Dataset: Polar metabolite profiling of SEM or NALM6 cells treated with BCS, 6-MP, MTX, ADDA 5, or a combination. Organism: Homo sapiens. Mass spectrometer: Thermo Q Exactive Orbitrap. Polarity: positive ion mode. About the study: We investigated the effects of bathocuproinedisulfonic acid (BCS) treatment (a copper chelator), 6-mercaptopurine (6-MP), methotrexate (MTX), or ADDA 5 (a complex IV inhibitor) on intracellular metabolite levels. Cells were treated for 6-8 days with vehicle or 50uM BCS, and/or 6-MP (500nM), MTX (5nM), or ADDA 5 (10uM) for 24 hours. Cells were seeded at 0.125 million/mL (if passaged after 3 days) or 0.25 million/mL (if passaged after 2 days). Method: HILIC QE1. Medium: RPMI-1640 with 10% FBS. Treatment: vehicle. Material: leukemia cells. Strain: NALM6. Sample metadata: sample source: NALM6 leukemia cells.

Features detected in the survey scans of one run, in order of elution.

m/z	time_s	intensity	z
150.127	445	1.4e5	-
428.075	445	1.3e5	-
397.073	445	1.3e5	-
291.051	445	1.2e5	-
121.076	445	1.1e5	-
208.081	446	9.1e5	-
263.087	446	6.0e5	-
147.076	446	4.9e5	-
214.032	446	4.3e5	-
337.030	446	2.1e5	-
345.103	446	1.9e5	-
239.095	446	1.3e5	-
276.195	446	1.2e5	-
286.103	448	4.8e5	-
124.051	448	3.7e5	-
124.124	448	3.4e5	-
385.135	448	2.0e5	-
344.058	448	1.7e5	-
360.091	448	1.3e5	-
277.074	448	1.3e5	-
117.102	448	1.3e5	-
249.079	448	1.2e5	-
234.148	448	1.2e5	-
229.199	448	1.0e5	-
375.103	448	1.0e5	-
228.061	449	1.9e5	-
413.082	451	1.5e5	-
419.129	451	1.5e5	-
206.102	453	9.4e5	-
150.076	453	6.6e5	-
366.132	453	5.8e5	1
232.042	453	5.2e5	-
188.055	453	5.0e5	-
310.111	453	4.8e5	-
274.091	453	4.6e5	-
349.123	453	4.3e5	-
206.066	453	3.2e5	-
158.044	453	3.2e5	-
321.129	453	3.1e5	-
375.198	453	2.7e5	-
332.145	453	2.4e5	-
378.102	453	2.4e5	-
239.139	453	2.3e5	-
304.113	453	2.2e5	-
209.076	453	2.1e5	-
352.123	453	2.0e5	-
357.140	453	2.0e5	-
291.068	453	1.9e5	-
344.108	453	1.9e5	-
334.075	453	1.7e5	-
260.087	453	1.5e5	-
186.039	453	1.5e5	-
352.320	453	1.3e5	-
298.053	453	1.3e5	-
392.118	454	9.6e5	-
147.028	454	6.6e5	-
340.077	454	5.4e5	-
405.113	454	5.1e5	-
318.081	454	4.7e5	-
316.064	454	4.6e5	-
280.102	454	3.7e5	-
456.070	454	3.6e5	-
332.095	454	3.5e5	-
195.061	454	2.5e5	-
432.125	454	2.1e5	-
431.093	454	2.0e5	-
228.050	454	1.8e5	-
194.117	454	1.7e5	-
300.070	454	1.7e5	-
182.044	454	1.7e5	-
289.054	454	1.6e5	-
144.029	454	1.5e5	-
160.024	454	1.4e5	-
303.118	454	1.3e5	-
285.108	454	1.3e5	-
347.058	454	1.2e5	-
123.079	456	9.5e5	-
132.060	456	2.9e5	-
216.050	456	2.0e5	-
362.156	456	1.7e5	-
124.072	456	1.7e5	-
320.060	456	1.4e5	-
95.060	456	1.3e5	-
147.055	456	1.2e5	-
134.069	458	4.2e5	-
124.096	458	4.1e5	-
294.108	458	1.6e5	-
402.114	458	1.5e5	-
162.039	458	1.5e5	-
274.055	458	1.4e5	-
276.119	458	1.2e5	-
197.055	459	7.8e5	-
107.065	459	5.3e5	-
170.044	459	3.4e5	-
124.073	461	1.9e5	-
163.097	461	1.2e5	-
258.223	462	2.2e5	-
139.074	462	1.7e5	-
336.053	464	8.0e5	-
179.040	464	7.9e5	-
314.107	464	7.6e5	-
177.043	464	7.3e5	-
285.046	464	6.8e5	-
342.043	464	6.3e5	-
78.067	464	5.8e5	-
121.069	464	5.5e5	-
199.060	464	5.5e5	-
141.999	464	4.5e5	-
149.034	464	4.1e5	-
203.056	464	4.0e5	-
283.049	464	3.5e5	-
261.060	464	3.4e5	-
251.123	464	3.1e5	-
721.053	464	2.9e5	-
307.113	464	2.9e5	-
143.056	464	2.5e5	-
393.102	464	2.5e5	-
364.134	464	2.4e5	-
380.118	464	2.3e5	-
197.044	464	2.3e5	-
395.014	464	2.2e5	-
375.091	464	2.2e5	-
111.019	464	1.9e5	-
345.092	464	1.9e5	-
240.107	464	1.8e5	-
243.049	464	1.7e5	-
429.125	464	1.4e5	-
72.081	464	1.4e5	-
448.050	466	9.5e5	-
323.094	466	9.1e5	-
391.053	466	6.6e5	-
408.113	466	6.5e5	-
257.998	466	6.4e5	-
159.076	466	6.3e5	-
393.050	466	5.5e5	-
227.066	466	5.3e5	-
143.045	466	5.3e5	-
135.095	466	4.8e5	-
244.093	466	4.6e5	-
334.089	466	4.5e5	-
707.074	466	4.4e5	-
432.143	466	4.2e5	-
129.066	466	4.2e5	-
121.039	466	4.1e5	-
275.075	466	4.0e5	-
350.108	466	4.0e5	-
428.093	466	3.7e5	-
115.050	466	3.1e5	-
335.037	466	3.1e5	-
405.208	466	3.0e5	-
287.043	466	3.0e5	-
98.984	466	3.0e5	-
255.059	466	2.9e5	-
372.093	466	2.5e5	-
205.081	466	2.5e5	-
309.129	466	2.5e5	-
181.049	466	2.5e5	-
204.063	466	2.3e5	-
102.091	466	2.3e5	-
365.118	466	2.1e5	-
71.073	466	2.1e5	-
168.069	466	1.7e5	-
177.087	466	1.7e5	-
152.016	466	1.7e5	-
124.050	469	5.3e5	-
159.051	469	1.3e5	-
228.231	469	9.8e4	-
196.119	470	3.6e5	-
202.108	472	1.5e5	-
334.124	474	7.4e5	-
189.196	474	5.6e5	-
721.506	474	5.4e5	-
132.072	474	4.1e5	-
293.086	474	4.1e5	-
362.083	474	3.7e5	-
263.076	474	3.7e5	-
347.060	474	3.4e5	-
205.191	474	3.2e5	-
284.106	474	3.2e5	-
124.125	474	2.6e5	-
115.123	474	2.5e5	-
124.076	474	2.5e5	-
410.373	474	2.2e5	-
322.124	474	2.0e5	-
373.124	474	2.0e5	-
126.066	474	2.0e5	-
338.156	474	1.7e5	-
581.993	474	1.7e5	-
294.115	474	1.7e5	-
406.097	474	1.6e5	-
202.180	474	1.6e5	-
150.127	474	1.6e5	-
361.087	474	1.4e5	-
312.126	474	1.3e5	-
522.251	474	1.3e5	-
389.118	474	1.2e5	-
391.086	474	1.2e5	-
359.108	474	1.2e5	-
288.071	474	1.1e5	-
383.012	475	3.4e5	-
